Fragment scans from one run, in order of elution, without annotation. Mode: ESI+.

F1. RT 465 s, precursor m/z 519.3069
123.115 13
135.113 17
163.116 12
179.113 12
184.076 12
193.083 16
206.120 13
215.189 11
243.138 161
244.142 26
259.178 13
277.142 12
293.034 12
294.137 12
351.209 13
356.265 12
401.286 13
463.251 27
464.235 11
516.378 13
517.400 21
519.308 999

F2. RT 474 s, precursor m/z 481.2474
123.117 36
170.196 22
187.114 16
187.153 23
189.160 18
195.115 26
226.047 19
235.049 17
247.871 17
253.064 27
253.113 20
275.079 137
276.081 17
293.088 32
309.129 32
323.318 17
346.326 16
373.785 19
425.180 222
479.361 20
481.247 999

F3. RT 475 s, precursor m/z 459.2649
102.064 62
117.072 67
149.094 74
154.062 46
176.982 65
187.016 111
202.106 49
207.208 68
233.089 53
247.168 57
282.278 70
291.080 999
292.085 144
293.078 106
316.196 47
347.142 876
348.148 118
349.147 59
403.203 393
404.200 119
457.279 76
457.311 75

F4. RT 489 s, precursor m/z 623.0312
269.938 38
289.945 63
290.928 38
329.958 36
331.954 104
351.959 73
373.963 39
393.969 198
395.969 51
413.977 133
415.970 134
455.987 183
457.982 70
475.994 206
477.989 364
478.988 50
540.006 886
541.010 123
558.017 317
559.018 39
620.706 103
623.032 999

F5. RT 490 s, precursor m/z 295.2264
105.074 595
107.059 475
135.080 475
161.109 510
171.119 453
172.089 418
173.124 489
181.090 475
189.128 411
207.133 673
247.009 376
253.116 553
254.284 751
264.108 383
277.198 574
281.141 999

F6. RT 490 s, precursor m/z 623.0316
269.938 42
289.944 59
290.927 42
291.940 40
329.959 42
331.955 108
333.951 40
351.960 88
393.970 236
395.968 48
413.976 140
415.970 146
455.987 205
457.982 71
475.994 205
477.989 387
478.988 43
540.006 999
541.011 111
558.018 319
559.018 40
623.032 924

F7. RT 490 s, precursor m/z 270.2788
97.069 53
98.106 68
109.100 51
112.113 157
123.123 51
125.135 60
144.062 56
234.084 54
238.262 51
252.267 602
254.277 50
270.277 999

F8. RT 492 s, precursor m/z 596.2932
117.074 13
285.008 13
299.070 12
311.289 16
312.326 28
340.358 12
345.281 14
441.216 18
497.278 67
498.286 29
592.677 202
593.678 589
594.680 176
596.291 999

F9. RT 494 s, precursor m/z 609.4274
109.104 185
195.099 170
197.095 173
219.172 518
220.176 198
277.210 161
279.226 256
296.332 540
300.323 210
317.205 648
323.334 222
329.174 189
329.233 171
333.203 166
335.225 581
352.392 485
353.398 233
606.655 269
606.692 319
607.436 173
607.695 201
609.427 999

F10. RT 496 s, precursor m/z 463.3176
95.085 47
96.097 41
115.042 40
124.096 44
139.112 38
141.000 45
147.121 40
149.088 39
156.065 44
174.128 46
209.123 43
212.243 48
219.088 38
297.814 50
330.197 40
336.232 37
362.968 40
417.324 43
448.188 44
461.305 68
461.400 53
463.317 999

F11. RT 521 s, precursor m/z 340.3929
95.088 6
97.068 8
109.105 7
111.113 6
142.127 8
157.145 5
212.203 7
296.334 8
338.342 229
340.393 999

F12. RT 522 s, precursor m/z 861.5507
149.060 89
163.113 145
219.176 112
259.167 80
415.174 999
416.179 239
417.183 51
471.237 802
472.240 233
527.300 817
528.305 233
563.228 205
564.226 67
581.241 119
583.364 59
619.289 130
620.297 47
637.294 43
675.354 119
676.360 47
731.417 119
732.420 66

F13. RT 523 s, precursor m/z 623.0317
287.947 40
289.943 56
331.954 112
351.959 83
352.944 36
353.955 43
393.969 224
395.964 45
413.976 125
415.972 135
455.988 183
457.983 48
475.993 229
477.991 347
478.989 40
540.006 926
541.009 105
558.016 328
559.018 38
602.024 36
620.707 265
623.032 999

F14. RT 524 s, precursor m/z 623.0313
289.945 56
290.927 42
329.955 38
331.954 129
333.949 39
351.959 88
353.955 39
373.961 37
393.969 190
413.976 110
415.972 103
455.986 183
457.984 66
475.994 222
477.989 395
478.989 45
540.006 947
541.008 101
558.018 319
559.018 39
620.707 287
623.032 999

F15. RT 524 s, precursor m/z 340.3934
98.105 6
100.075 6
111.115 8
114.093 6
121.102 5
142.127 6
149.131 7
157.103 6
163.036 5
184.167 6
185.133 7
187.198 5
228.235 6
296.327 13
298.308 18
320.338 7
321.307 5
338.286 7
338.339 108
340.391 999

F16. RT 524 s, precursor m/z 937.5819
109.102 49
203.107 36
259.169 146
260.165 104
284.768 32
308.985 31
313.269 32
336.222 29
415.169 70
427.161 28
471.251 47
527.297 37
529.362 29
661.399 39
675.364 31
683.366 31
934.699 31
935.484 34
935.569 398
935.657 49
935.756 33
937.583 999

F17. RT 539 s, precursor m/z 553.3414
95.089 24
282.284 24
356.389 59
357.386 20
441.217 206
442.221 51
497.278 999
498.282 297
499.278 53
550.591 346
551.514 26
551.596 210

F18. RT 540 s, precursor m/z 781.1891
184.074 169
223.063 112
225.045 51
225.064 53
226.044 35
285.009 43
286.005 41
299.062 133
300.063 100
301.062 117
354.407 34
355.069 80
356.069 96
357.068 89
358.071 77
359.030 104
360.025 69
361.023 77
371.107 39
373.071 40
373.100 44
781.186 999

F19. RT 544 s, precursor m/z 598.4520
161.144 19
195.070 18
283.260 61
311.296 118
312.324 83
317.208 807
318.210 166
319.219 18
321.239 118
322.240 18
340.360 44
341.205 180
342.206 39
427.318 25
430.334 37
594.690 68
595.486 49
595.681 159
596.491 34
596.602 111
596.682 26
598.451 999

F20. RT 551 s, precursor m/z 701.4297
97.066 6
119.086 6
124.092 7
193.083 7
223.064 9
270.322 6
303.267 6
316.187 6
355.077 14
371.106 8
402.290 6
495.255 7
502.257 6
514.265 6
519.571 7
540.258 6
629.497 8
632.494 7
647.228 7
697.701 6
699.534 6
701.430 999

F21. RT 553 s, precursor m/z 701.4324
133.102 24
148.047 22
167.059 26
223.062 35
281.162 25
304.010 21
324.372 22
338.333 25
347.171 24
356.078 22
359.023 20
359.049 21
360.021 27
388.339 22
402.295 23
419.375 22
597.461 26
632.500 39
637.549 21
697.085 21
698.990 22
701.430 999

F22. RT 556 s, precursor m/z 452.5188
95.088 33
107.088 17
121.096 12
123.124 14
176.117 12
187.036 120
187.146 15
196.123 12
200.236 36
231.210 17
251.081 12
253.108 13
270.238 12
276.275 12
284.340 18
392.394 15
393.392 13
394.380 12
433.377 15
449.372 15
450.378 40
452.518 999

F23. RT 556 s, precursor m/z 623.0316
287.949 49
289.942 76
290.929 50
291.939 50
331.953 143
351.959 116
353.955 49
373.966 55
391.974 46
393.971 249
395.965 46
413.978 166
415.972 161
455.987 218
457.985 63
475.994 234
477.989 411
540.005 999
541.009 125
558.018 358
620.708 528
623.033 923

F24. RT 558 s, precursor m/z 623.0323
125.993 47
289.944 75
329.962 38
331.953 113
333.952 41
351.960 88
353.956 60
393.971 218
395.967 54
411.983 43
413.976 155
415.971 151
455.986 199
457.983 61
475.996 210
477.988 446
478.988 46
540.007 946
541.007 156
558.016 329
620.706 436
623.033 999

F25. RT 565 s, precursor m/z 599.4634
97.104 17
101.060 18
124.086 18
139.073 18
219.217 17
283.262 32
311.305 62
312.319 53
317.165 18
317.208 393
318.213 78
322.342 19
340.353 44
343.222 35
500.369 29
558.019 19
596.507 30
596.614 68
596.693 28
597.503 98
597.607 35
599.461 999

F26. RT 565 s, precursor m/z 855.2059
167.056 102
223.055 70
285.014 95
299.062 261
300.058 99
301.061 136
317.218 136
355.071 123
356.066 106
357.070 275
358.050 87
359.022 83
359.078 101
360.034 162
374.088 155
375.078 108
430.095 75
574.449 79
597.439 86
622.381 79
853.702 79
855.207 999

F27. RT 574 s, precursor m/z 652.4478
101.070 89
207.123 103
300.289 132
323.342 87
327.086 98
328.359 182
354.374 115
383.145 131
439.198 426
495.269 999
496.263 367
551.325 587
552.329 247
553.340 95
584.499 201
592.681 135
607.393 273
608.372 99
648.736 442
649.454 109
649.742 898
650.748 301

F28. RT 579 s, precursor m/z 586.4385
306.124 23
362.188 138
363.191 35
418.249 430
419.253 92
474.312 999
475.314 338
476.319 62
530.376 324
531.378 151
532.378 23
586.438 80

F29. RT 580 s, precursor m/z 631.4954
362.188 34
418.250 197
419.253 51
474.312 999
475.316 287
476.316 47
530.374 744
531.378 255
532.380 46
586.438 405
587.442 174
588.441 34

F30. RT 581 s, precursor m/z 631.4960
282.164 21
362.187 38
418.252 222
419.256 62
474.313 999
475.316 256
476.319 52
530.376 610
531.381 219
532.383 40
586.438 266
587.441 149

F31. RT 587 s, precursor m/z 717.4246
108.043 69
137.095 57
151.104 52
175.155 51
181.080 51
308.133 69
363.247 48
364.195 48
441.227 103
441.496 47
497.280 999
498.211 75
498.283 285
499.285 104
516.279 51
551.292 45
658.381 63
661.358 56
661.472 49
717.425 107

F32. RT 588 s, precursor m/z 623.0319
219.175 44
269.938 42
331.951 67
351.960 61
353.953 40
371.966 44
373.963 47
393.972 189
395.967 36
413.978 118
415.971 150
455.985 168
457.984 54
475.991 185
477.990 295
478.997 41
540.005 999
541.009 84
558.018 374
559.017 46
620.706 403
623.032 811

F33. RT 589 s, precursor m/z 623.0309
247.929 43
269.937 45
289.939 68
290.927 69
291.940 53
300.328 70
331.955 78
351.962 87
393.969 235
411.978 45
413.975 105
415.969 170
455.986 180
457.974 84
475.988 179
477.987 408
478.991 81
540.006 982
541.010 119
558.017 365
620.705 551
623.030 999

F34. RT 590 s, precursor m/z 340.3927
97.103 41
125.134 39
189.162 41
221.137 55
252.268 46
311.172 38
338.336 75
340.394 999

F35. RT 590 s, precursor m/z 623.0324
248.979 54
269.941 52
289.945 108
290.928 71
300.328 62
329.956 60
331.953 178
349.967 55
351.957 89
393.969 298
413.973 144
415.977 194
455.990 128
457.980 65
475.993 224
477.990 343
478.990 66
540.006 982
541.007 156
558.016 325
620.706 702
623.032 999

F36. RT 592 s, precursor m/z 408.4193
98.055 62
100.078 90
111.082 64
119.092 87
142.158 61
153.143 66
157.107 70
161.125 80
174.016 88
184.217 80
209.074 64
213.168 122
239.095 67
251.122 61
282.319 73
292.163 66
310.355 90
324.360 77
340.364 74
368.394 87
406.163 65
408.416 999

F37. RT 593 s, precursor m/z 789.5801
124.090 103
184.075 40
219.174 234
220.175 56
222.095 51
237.122 43
305.191 279
306.194 136
349.247 45
509.330 43
511.269 45
511.358 825
512.360 515
513.366 78
519.195 40
552.323 47
567.418 223
568.424 999
569.428 379
570.445 61
600.422 115
789.586 409

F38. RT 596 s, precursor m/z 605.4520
267.274 64
296.330 132
298.311 54
323.196 955
323.332 77
324.199 254
325.174 86
325.231 62
326.236 40
327.181 86
327.227 999
328.231 261
328.350 62
341.218 44
346.246 49
352.324 52
352.394 45
354.370 62
602.432 47
602.574 50
603.436 111
603.543 62

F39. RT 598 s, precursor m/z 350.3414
109.111 34
110.098 38
228.032 38
305.120 50
324.350 36
350.342 999

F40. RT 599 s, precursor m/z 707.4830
300.327 36
325.207 38
383.138 47
439.203 59
440.215 26
495.261 125
496.264 62
551.326 151
552.327 72
607.385 62
608.393 29
639.493 999
640.499 391
641.502 84
663.451 25

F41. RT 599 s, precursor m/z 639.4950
109.074 28
124.086 27
137.111 35
152.085 31
173.140 30
218.034 28
283.270 100
311.298 52
323.191 35
324.349 38
354.412 45
356.389 145
357.390 57
359.261 38
372.326 38
454.356 33
524.289 29
601.532 32
636.699 63
637.525 32
637.621 30
639.494 999

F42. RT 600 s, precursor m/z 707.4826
300.327 28
325.205 44
439.203 34
495.265 61
551.334 69
552.320 32
607.386 42
639.494 999
640.499 428
641.507 113
642.499 30
663.449 20
669.441 28

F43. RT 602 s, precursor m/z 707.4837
300.329 58
303.227 36
337.268 39
359.251 53
439.206 50
481.257 30
495.270 36
537.325 44
549.300 26
551.329 54
593.366 33
594.377 29
605.367 36
606.374 26
607.395 37
639.497 999
640.428 26
640.500 362
641.495 112
661.430 32
669.442 310
670.452 72

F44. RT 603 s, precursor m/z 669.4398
111.121 47
197.074 44
212.202 42
283.261 68
311.277 48
425.182 81
439.196 64
481.265 49
482.252 75
495.262 42
537.321 125
538.318 96
593.360 85
594.365 42
622.019 105
623.032 57
650.439 53
653.670 39
666.484 62
666.725 40
667.581 45
669.437 999

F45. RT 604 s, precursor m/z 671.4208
96.095 36
109.093 29
133.984 27
155.150 30
164.927 21
202.106 26
251.121 25
273.075 26
283.251 23
291.263 28
311.300 27
341.017 24
360.065 23
361.331 23
517.454 21
595.438 25
669.445 148
669.506 33
669.579 44
671.418 999

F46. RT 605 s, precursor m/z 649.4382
135.126 136
425.188 318
481.259 999
483.248 159
495.267 210
496.269 174
535.327 344
536.346 192
537.309 507
538.318 156
538.346 172
551.340 147
591.397 288
593.381 309
594.366 169
607.503 164
646.563 172
646.723 300
647.445 197
647.515 133
647.730 188
649.447 177

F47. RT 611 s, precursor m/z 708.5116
383.141 25
439.203 193
440.206 42
495.265 904
496.269 278
497.271 48
551.328 999
552.332 358
553.335 66
607.391 804
608.395 328
609.397 72
663.454 458
664.458 211
665.458 53

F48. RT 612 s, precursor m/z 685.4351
685.436 999

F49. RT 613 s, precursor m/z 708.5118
147.117 32
383.128 79
385.235 30
439.196 143
440.199 38
495.183 70
495.263 804
496.270 286
551.328 999
552.196 32
552.329 452
553.337 59
607.325 30
607.387 716
608.396 342
609.409 59
647.409 38
663.455 251
664.451 141
665.456 109
666.463 30

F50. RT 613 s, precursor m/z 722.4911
439.201 106
440.202 38
495.265 441
496.271 143
497.276 33
551.326 445
552.331 142
553.328 22
607.388 328
608.392 149
609.392 33
663.455 144
664.452 88
685.434 999
686.439 74

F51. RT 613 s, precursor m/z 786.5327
122.097 62
123.094 135
124.089 999
125.084 104
127.101 30
439.202 59
495.264 257
496.267 88
497.266 42
551.330 328
552.321 123
553.326 34
607.389 320
608.386 82
609.405 31
663.459 166
664.451 98
666.477 23

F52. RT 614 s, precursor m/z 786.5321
122.094 23
123.094 146
124.087 999
125.081 101
126.088 24
383.146 25
439.208 55
495.263 303
496.264 86
551.324 379
552.337 135
553.341 21
554.347 24
607.388 378
608.399 117
609.388 46
610.401 25
663.294 21
663.451 213
664.453 94

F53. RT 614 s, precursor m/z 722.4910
439.200 103
495.265 475
496.267 164
497.264 28
551.326 465
552.328 219
553.332 32
607.390 332
608.395 133
609.399 41
663.453 184
664.453 95
665.462 34
685.434 999
686.436 57

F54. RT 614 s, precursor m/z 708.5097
383.135 37
439.201 167
440.206 73
495.182 22
495.264 999
496.268 287
497.274 76
551.326 971
552.330 383
553.338 78
607.306 34
607.387 812
608.393 350
609.400 54
663.388 35
663.453 563
664.452 209
665.455 45

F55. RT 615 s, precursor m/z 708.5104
439.201 164
440.200 31
495.265 841
496.269 275
497.273 40
551.328 999
552.330 358
553.333 49
607.389 810
608.393 332
609.394 75
663.454 456
664.458 204
665.461 51

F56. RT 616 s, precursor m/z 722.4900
439.201 49
495.264 261
496.269 74
551.327 281
552.329 102
607.390 190
608.393 74
609.396 21
663.452 89
664.457 48
685.435 999
686.439 47

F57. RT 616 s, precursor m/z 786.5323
123.093 85
124.088 999
125.087 172
495.265 179
496.271 38
551.326 184
552.330 61
553.340 22
607.389 150
608.389 83
663.450 93
664.464 60

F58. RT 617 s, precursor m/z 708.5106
383.140 38
439.202 169
440.205 32
495.265 851
496.268 278
497.269 58
551.327 999
552.332 390
553.332 67
607.390 831
608.393 336
609.393 77
663.453 436
664.454 208
665.458 48

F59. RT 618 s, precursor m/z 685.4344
685.434 999

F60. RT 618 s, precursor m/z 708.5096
439.202 180
440.206 55
495.265 999
496.269 276
497.270 49
551.327 903
552.331 325
553.334 72
607.392 724
608.395 245
609.395 59
663.452 371
664.455 175
665.461 36

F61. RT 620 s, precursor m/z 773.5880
163.115 20
219.175 672
220.181 132
305.189 17
453.278 18
495.267 16
509.336 27
510.354 23
511.356 29
715.509 19
773.588 999

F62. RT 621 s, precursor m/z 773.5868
110.072 24
219.175 721
220.179 67
305.189 26
455.299 26
509.334 56
510.351 15
511.357 35
512.356 16
773.587 999

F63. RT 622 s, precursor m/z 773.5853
111.075 35
111.087 45
114.093 27
115.131 28
151.080 27
196.105 31
219.176 999
220.187 78
221.177 29
300.066 27
305.192 38
306.193 33
329.147 26
355.080 30
509.340 93
511.343 29
551.350 31
568.432 27
660.452 39
675.623 31
685.451 59
773.587 864

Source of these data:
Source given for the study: Trachymyrmex septentrionalis
Instrument: maXis
Study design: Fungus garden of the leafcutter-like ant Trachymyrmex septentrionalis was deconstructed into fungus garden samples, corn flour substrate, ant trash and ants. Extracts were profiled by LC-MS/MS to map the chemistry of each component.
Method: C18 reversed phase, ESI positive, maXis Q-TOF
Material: corn flour
Extract: dichloromethane:methanol 2:1
Title: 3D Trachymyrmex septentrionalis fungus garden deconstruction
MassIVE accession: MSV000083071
